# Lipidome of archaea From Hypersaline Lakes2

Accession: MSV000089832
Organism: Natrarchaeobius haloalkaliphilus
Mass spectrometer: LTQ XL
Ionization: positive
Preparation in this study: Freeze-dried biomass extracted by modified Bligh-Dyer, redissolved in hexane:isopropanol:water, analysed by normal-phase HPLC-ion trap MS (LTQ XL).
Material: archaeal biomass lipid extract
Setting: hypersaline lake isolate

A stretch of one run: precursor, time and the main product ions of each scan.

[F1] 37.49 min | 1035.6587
peaks <- data.frame(mz = c(265.2520, 309.3271, 353.1849, 357.3558, 441.4087, 485.3136, 529.3860, 617.4974, 811.5986, 947.6088),
  intensity = c(69, 57, 54, 78, 44, 43, 63, 48, 100, 53))

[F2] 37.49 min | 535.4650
peaks <- data.frame(mz = c(415.1270, 526.9657, 527.6404),
  intensity = c(13, 100, 43))

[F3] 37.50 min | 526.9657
peaks <- data.frame(mz = c(221.2749, 265.2531, 273.7653, 341.8336, 357.2393, 363.8013, 406.2647, 407.0992, 414.9691, 483.0920),
  intensity = c(21, 13, 13, 27, 12, 12, 61, 24, 100, 11))

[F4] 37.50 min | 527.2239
peaks <- data.frame(mz = c(177.1374, 221.2700, 251.7925, 273.7923, 319.9647, 342.0294, 357.3382, 363.7520, 414.8374, 504.8858),
  intensity = c(17, 32, 21, 19, 19, 43, 18, 21, 100, 21))

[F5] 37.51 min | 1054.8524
peaks <- data.frame(mz = c(313.2542, 353.2406, 357.2827, 811.5978, 1035.7004, 1036.6929, 1037.7119),
  intensity = c(4, 4, 6, 4, 100, 52, 17))

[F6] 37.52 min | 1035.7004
peaks <- data.frame(mz = c(309.3773, 313.2874, 353.3056, 357.3359, 441.3596, 485.4393, 529.2275, 811.5869, 991.7758, 992.6347),
  intensity = c(57, 61, 54, 77, 52, 61, 41, 100, 44, 44))

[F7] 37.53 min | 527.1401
peaks <- data.frame(mz = c(221.2693, 251.7554, 273.7698, 341.9283, 357.2054, 363.9040, 406.4316, 414.9673, 483.0538, 504.8739),
  intensity = c(20, 15, 15, 33, 12, 14, 71, 100, 12, 15))

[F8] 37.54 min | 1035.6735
peaks <- data.frame(mz = c(309.2468, 313.2112, 353.2278, 357.3118, 397.3818, 441.3101, 529.3325, 811.6233, 947.4948, 991.6931),
  intensity = c(55, 59, 84, 100, 64, 81, 67, 93, 54, 68))

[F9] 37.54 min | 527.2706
peaks <- data.frame(mz = c(177.1522, 251.7159, 313.3283, 319.9038, 341.7662, 363.8997, 406.2988, 407.1462, 414.8232, 415.5063),
  intensity = c(17, 21, 16, 17, 31, 20, 80, 30, 100, 50))

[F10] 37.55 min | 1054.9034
peaks <- data.frame(mz = c(313.2347, 357.3525, 485.3867, 1035.8108, 1036.7581, 1037.7422),
  intensity = c(4, 4, 4, 100, 50, 17))

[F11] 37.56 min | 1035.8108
peaks <- data.frame(mz = c(265.2531, 309.3111, 357.1221, 397.3438, 485.4824, 573.4406, 811.5162, 929.4813, 947.6996, 991.8728),
  intensity = c(74, 80, 100, 45, 54, 45, 72, 46, 59, 63))

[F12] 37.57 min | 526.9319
peaks <- data.frame(mz = c(177.1598, 221.2338, 229.7617, 313.2423, 319.8603, 341.7517, 363.9552, 406.4772, 414.9562, 505.0838),
  intensity = c(14, 24, 25, 14, 14, 26, 16, 72, 100, 16))
